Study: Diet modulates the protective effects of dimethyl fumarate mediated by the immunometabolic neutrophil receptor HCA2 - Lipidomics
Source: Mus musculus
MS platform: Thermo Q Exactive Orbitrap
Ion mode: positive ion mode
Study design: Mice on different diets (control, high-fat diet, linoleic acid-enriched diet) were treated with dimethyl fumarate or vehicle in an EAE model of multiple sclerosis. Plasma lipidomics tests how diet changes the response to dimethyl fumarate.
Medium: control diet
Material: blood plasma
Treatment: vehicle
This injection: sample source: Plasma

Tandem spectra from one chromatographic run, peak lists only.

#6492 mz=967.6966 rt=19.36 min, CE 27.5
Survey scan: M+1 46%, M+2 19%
81.070 3
91.947 5
91.953 17
99.962 4
99.969 6
597.490 10
599.508 6
619.473 21
621.490 12
899.713 100

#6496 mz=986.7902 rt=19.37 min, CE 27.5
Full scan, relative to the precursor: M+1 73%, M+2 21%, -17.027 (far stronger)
91.949 98
231.082 58
281.761 72
901.708 100
909.504 75
959.881 77

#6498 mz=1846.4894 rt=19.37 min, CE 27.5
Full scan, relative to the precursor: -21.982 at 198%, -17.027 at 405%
133.101 19
135.116 20
137.294 14
175.829 18
182.118 21
200.135 21
213.797 24
263.238 28
337.274 30
347.725 27
348.331 23
395.382 27
573.491 51
599.510 54
600.512 34
647.509 53
739.085 30
899.717 100
900.721 93
901.724 40
978.699 34
1303.969 31
1781.959 32

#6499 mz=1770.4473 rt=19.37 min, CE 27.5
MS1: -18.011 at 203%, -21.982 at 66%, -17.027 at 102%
156.134 17
163.148 16
163.257 16
232.591 20
310.466 24
429.808 26
430.615 27
597.488 100
599.508 79
889.917 29
1482.217 34
1654.546 36

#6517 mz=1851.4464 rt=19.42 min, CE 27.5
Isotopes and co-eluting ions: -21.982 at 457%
218.048 17
223.649 19
439.050 21
444.349 24
480.636 25
506.661 26
529.335 26
669.487 43
670.491 35
865.745 23
899.720 38
923.721 86
924.715 100
949.735 74
950.738 92
975.750 95
1056.466 29

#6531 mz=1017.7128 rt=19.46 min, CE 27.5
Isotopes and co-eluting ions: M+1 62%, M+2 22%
91.951 27
140.042 6
273.992 5
514.485 6
621.484 12
645.482 15
669.486 13
689.406 6
949.729 100

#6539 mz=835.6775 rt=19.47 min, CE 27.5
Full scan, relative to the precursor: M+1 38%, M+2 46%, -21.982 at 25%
78.092 14
91.948 28
91.954 47
95.086 18
106.132 15
109.070 16
184.074 21
245.727 18
266.231 14
533.453 21
652.601 21
656.756 19
674.442 19
791.107 18
835.687 100

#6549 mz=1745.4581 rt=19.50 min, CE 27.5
120.146 17
121.102 21
121.144 20
122.102 18
133.101 38
135.117 21
137.132 19
137.288 19
149.133 27
181.187 27
187.939 24
203.180 30
261.222 40
284.929 26
292.467 31
326.854 33
337.273 34
532.197 32
547.474 58
564.740 40
573.491 99
597.490 100
598.495 58
599.509 69
900.941 37
1642.822 42

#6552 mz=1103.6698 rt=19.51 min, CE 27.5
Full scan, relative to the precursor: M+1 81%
78.064 9
90.977 100
91.952 41
101.973 10
158.965 92
226.952 23
899.710 17

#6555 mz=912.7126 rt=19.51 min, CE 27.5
67.055 19
69.070 18
81.070 42
83.086 26
91.954 67
93.070 19
95.086 38
97.078 17
97.102 17
109.102 26
575.508 27
601.516 25
603.540 42
912.714 100

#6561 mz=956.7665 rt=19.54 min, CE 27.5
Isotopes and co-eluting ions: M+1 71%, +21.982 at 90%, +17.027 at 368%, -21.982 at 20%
67.055 54
79.055 41
81.070 65
83.086 51
91.055 54
91.953 61
93.070 63
95.086 100
105.070 50
107.086 46
109.102 40
117.071 55
121.102 45
135.117 59
185.133 49
492.190 48
816.809 43

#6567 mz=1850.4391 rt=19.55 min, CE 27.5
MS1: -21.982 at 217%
135.473 11
140.086 10
150.391 13
152.107 10
160.103 13
161.951 12
163.609 14
239.941 14
255.350 17
279.875 16
293.216 19
414.284 19
469.270 17
539.267 16
573.881 21
599.505 24
619.712 20
645.489 55
671.503 41
873.704 29
899.709 28
923.721 49
949.725 56
973.731 100
999.749 66
1439.149 23
1511.465 24

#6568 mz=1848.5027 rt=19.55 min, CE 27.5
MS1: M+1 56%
129.835 42
131.085 62
161.133 50
204.012 61
355.493 74
358.946 81
573.496 85
599.502 80
1181.384 100
1223.316 97

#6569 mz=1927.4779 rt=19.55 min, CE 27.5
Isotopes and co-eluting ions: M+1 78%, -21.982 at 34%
243.547 10
258.587 11
385.075 10
412.487 14
451.688 14
645.492 20
649.525 20
671.503 48
949.734 73
951.766 16
999.745 100
1000.747 46
1639.279 16

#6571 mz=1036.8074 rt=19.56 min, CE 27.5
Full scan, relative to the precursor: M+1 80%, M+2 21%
91.949 100
91.955 80
237.064 39
536.085 38
624.234 36
670.941 42
862.970 36

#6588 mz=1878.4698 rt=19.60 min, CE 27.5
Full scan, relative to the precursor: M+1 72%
146.386 10
147.178 9
153.669 10
161.571 13
173.375 13
351.232 17
599.502 22
644.833 16
645.498 35
647.507 28
671.504 31
695.502 23
701.157 18
734.167 18
785.809 20
899.710 35
900.723 25
925.735 54
949.726 31
973.740 19
974.739 31
975.749 100
999.749 49
1000.757 59
1001.759 26
1032.009 17
1082.405 19
1846.750 29

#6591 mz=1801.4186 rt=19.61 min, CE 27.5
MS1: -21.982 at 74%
133.640 23
222.123 29
251.456 24
295.238 33
363.151 31
450.756 30
538.196 31
767.255 32
874.703 52
899.710 56
923.717 100
924.714 50
949.728 84
950.728 42

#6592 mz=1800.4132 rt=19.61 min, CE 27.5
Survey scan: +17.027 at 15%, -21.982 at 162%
123.795 19
133.043 20
133.101 32
159.118 21
163.069 21
176.048 23
178.472 22
246.874 29
250.533 27
259.148 27
284.574 26
337.276 56
338.276 34
368.191 33
574.495 38
599.506 86
601.514 42
623.513 51
624.510 44
782.978 36
923.727 88
949.734 100
1733.525 44

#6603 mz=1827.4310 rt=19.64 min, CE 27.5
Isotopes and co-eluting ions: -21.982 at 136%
131.074 12
131.085 15
133.395 13
203.180 24
203.617 18
230.798 17
274.922 18
337.275 29
357.139 20
599.509 77
600.509 85
601.515 49
645.486 38
646.492 39
899.717 54
900.713 31
923.711 100
924.716 43
925.736 71
926.727 42
949.725 57
950.727 27
975.740 37
999.752 35
1374.974 29

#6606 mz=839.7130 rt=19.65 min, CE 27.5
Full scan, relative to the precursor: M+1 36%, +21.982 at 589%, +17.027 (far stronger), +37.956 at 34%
71.086 68
81.070 72
85.101 56
91.948 87
91.953 100
95.086 72
109.101 53
123.118 48
133.101 50
197.771 49
234.139 55
261.223 92
263.731 48
521.391 55

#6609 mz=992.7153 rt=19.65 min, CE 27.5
74.883 18
91.953 100
294.257 23
623.237 25
734.222 25

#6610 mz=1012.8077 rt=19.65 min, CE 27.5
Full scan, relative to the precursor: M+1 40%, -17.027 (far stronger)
91.948 77
91.954 100
110.017 36
170.076 36
201.806 33
217.187 34
857.744 43

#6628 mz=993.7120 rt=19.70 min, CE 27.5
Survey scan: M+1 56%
83.086 4
91.953 14
95.086 6
102.859 6
109.968 3
181.909 3
599.507 5
621.485 13
623.500 5
645.486 19
925.728 100

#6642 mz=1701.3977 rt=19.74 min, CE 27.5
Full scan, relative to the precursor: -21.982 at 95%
123.117 14
130.865 16
136.717 13
137.122 12
169.348 17
224.098 18
311.040 21
418.529 23
547.473 32
548.480 29
549.480 37
573.490 39
574.493 51
575.498 48
599.514 32
601.511 39
693.401 26
849.700 23
899.704 100
900.719 58
925.730 46

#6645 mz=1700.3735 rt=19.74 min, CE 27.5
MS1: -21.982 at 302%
121.101 23
123.117 19
130.361 8
137.132 10
149.132 10
178.188 10
208.681 13
257.753 13
263.237 33
322.446 13
389.940 14
456.849 14
547.474 46
548.478 54
549.486 34
573.489 100
574.492 87
575.496 47
599.498 66
600.511 70
601.513 26
873.695 17
899.717 52
1541.118 18

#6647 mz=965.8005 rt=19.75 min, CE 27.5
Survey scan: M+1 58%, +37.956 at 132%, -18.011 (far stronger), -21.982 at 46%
74.046 23
91.947 53
91.954 100
95.086 52
96.125 26
107.013 23
236.263 27
562.807 31
575.505 75
576.508 87
622.595 27
623.082 29
634.417 29

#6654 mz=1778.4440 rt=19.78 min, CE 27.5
573.486 7
595.474 14
599.503 9
601.525 3
621.490 18
622.483 6
623.505 10
643.472 7
644.477 4
645.489 12
646.490 5
647.507 4
849.701 3
875.712 51
876.714 28
900.721 4
925.729 100
926.732 55
951.745 10
952.744 5

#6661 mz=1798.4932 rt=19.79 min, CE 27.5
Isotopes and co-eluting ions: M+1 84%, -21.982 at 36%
131.086 41
133.101 61
135.117 57
144.986 20
145.101 48
147.118 28
149.133 35
159.117 30
161.132 50
171.117 34
175.148 48
183.119 24
201.165 36
203.180 80
263.235 35
267.211 28
290.432 30
310.848 29
313.275 74
337.275 41
339.291 94
436.568 36
451.635 31
573.495 73
575.507 53
599.510 100
601.530 50
621.490 60
623.503 56
625.517 58
649.524 43
875.706 48
876.726 79
1219.021 40
1274.351 48
1400.996 56

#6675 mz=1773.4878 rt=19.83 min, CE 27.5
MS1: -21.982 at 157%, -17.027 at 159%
123.117 6
133.101 5
135.117 7
137.132 4
145.101 4
147.117 5
149.133 6
161.133 6
163.148 4
175.149 5
185.133 6
187.149 3
201.163 6
203.180 3
245.227 5
263.237 13
265.252 4
337.274 12
339.289 5
372.416 4
383.344 3
549.492 12
573.486 30
575.505 26
597.488 7
599.506 100
601.524 11
621.493 10
649.522 7
1202.757 4
1399.935 5

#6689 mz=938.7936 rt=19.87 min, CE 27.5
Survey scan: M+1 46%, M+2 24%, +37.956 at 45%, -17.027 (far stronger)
67.055 37
91.950 100
117.041 44
212.221 43
462.528 42
622.693 45
682.654 48
752.163 42
810.534 43
896.830 52

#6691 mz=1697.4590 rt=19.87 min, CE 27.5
121.101 12
123.117 15
135.116 10
169.229 7
171.564 8
174.769 10
288.533 13
321.425 11
345.139 11
490.911 15
547.474 34
573.486 63
574.490 27
575.503 13
599.506 100
600.510 42
629.352 14
1100.018 14

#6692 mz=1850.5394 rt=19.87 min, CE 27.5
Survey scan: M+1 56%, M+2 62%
131.086 9
133.101 9
135.117 6
144.089 4
147.118 4
153.691 3
161.134 5
163.148 5
175.150 4
199.028 3
203.180 6
206.741 4
213.164 4
280.363 4
287.238 5
305.602 4
307.073 4
330.740 4
331.399 4
339.291 21
375.328 4
422.894 4
599.504 30
600.507 11
621.491 18
622.491 12
625.520 13
637.839 5
649.526 10
677.020 5
901.729 64
902.731 100
903.735 24
1258.449 7
1282.621 6
1320.961 6

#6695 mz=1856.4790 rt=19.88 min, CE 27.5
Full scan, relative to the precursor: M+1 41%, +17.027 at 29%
139.310 5
194.885 7
197.022 6
208.014 7
260.897 8
280.800 7
312.068 9
395.645 9
599.506 17
621.483 15
647.503 17
671.506 18
693.487 12
697.528 11
761.126 9
803.012 10
901.724 47
902.734 29
975.742 52
976.749 100
977.757 72
1509.098 14

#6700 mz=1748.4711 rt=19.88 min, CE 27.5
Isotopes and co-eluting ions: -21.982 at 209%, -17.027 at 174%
121.101 23
123.117 9
129.446 9
133.102 18
135.117 23
143.401 10
143.883 12
147.118 10
185.861 13
233.756 15
269.350 18
523.477 24
549.493 49
573.491 38
575.505 36
599.504 100
600.512 24
611.112 17
832.483 23
949.118 18
1337.397 24

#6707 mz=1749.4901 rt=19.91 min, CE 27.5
121.102 10
123.117 8
133.102 6
135.117 9
137.133 4
147.117 4
149.133 6
151.148 4
161.133 6
163.149 5
175.149 5
245.227 5
261.222 8
263.238 14
317.250 3
337.274 6
571.473 5
573.489 27
574.493 9
575.505 22
576.509 6
597.489 25
598.494 10
599.505 100
600.508 33
601.521 11
602.525 3

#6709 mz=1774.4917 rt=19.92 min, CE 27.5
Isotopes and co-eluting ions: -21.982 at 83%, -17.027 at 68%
123.117 11
131.086 8
133.101 9
135.116 17
145.101 8
147.117 10
149.133 9
161.133 10
163.148 7
199.148 5
201.164 7
203.859 5
239.238 4
245.226 7
263.238 15
265.254 5
293.225 8
313.275 8
337.274 11
549.488 33
550.498 8
573.490 19
575.507 47
576.506 13
597.489 23
599.505 100
600.509 21
601.523 21
602.525 9
621.493 10
623.507 10
624.508 8
649.522 11

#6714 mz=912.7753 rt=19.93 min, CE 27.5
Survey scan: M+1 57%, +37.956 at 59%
69.070 43
81.070 49
83.086 55
85.913 38
91.948 73
91.954 100
95.086 55
106.977 36
109.102 42
127.848 41
227.199 49
228.124 44
277.219 49
548.155 45
744.860 43
801.460 50

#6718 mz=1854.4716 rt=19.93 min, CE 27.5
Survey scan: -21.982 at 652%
135.117 8
140.085 6
140.097 6
142.987 7
182.903 8
218.087 8
235.362 9
302.889 10
351.231 14
402.764 10
597.484 14
623.499 17
628.503 12
645.481 12
669.488 22
711.492 15
925.732 100
951.747 92
975.741 15
1519.641 14

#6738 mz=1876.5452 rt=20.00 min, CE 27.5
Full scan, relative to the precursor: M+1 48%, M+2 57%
131.086 17
133.101 15
135.117 17
145.101 11
147.117 10
149.132 8
157.101 9
159.117 8
161.133 11
163.148 9
171.117 13
175.148 9
201.163 8
203.179 14
247.242 11
263.238 11
265.254 15
293.227 14
311.237 11
337.275 16
339.291 23
479.414 7
575.509 12
599.511 13
601.521 100
602.524 22
625.521 12
647.508 28
648.507 9
649.523 29
650.529 11
651.538 10
661.406 7
1438.640 8
1468.719 9
1870.052 11

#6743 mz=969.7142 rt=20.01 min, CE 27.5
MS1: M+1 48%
67.055 4
79.032 4
81.070 4
91.952 19
121.124 4
162.803 4
476.490 4
597.494 6
599.506 11
621.488 25
623.501 8
685.404 4
901.728 100
